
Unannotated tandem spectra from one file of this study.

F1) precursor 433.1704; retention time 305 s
strong (>30%): 85.0222 91.0517 145.0526 163.0571 253.1066 271.1170 275.9936 276.9984 325.1140 378.0271
medium (5-30%): 127.0377 235.0867 235.1062 272.0251 278.9958 279.0149 379.0309 433.1740
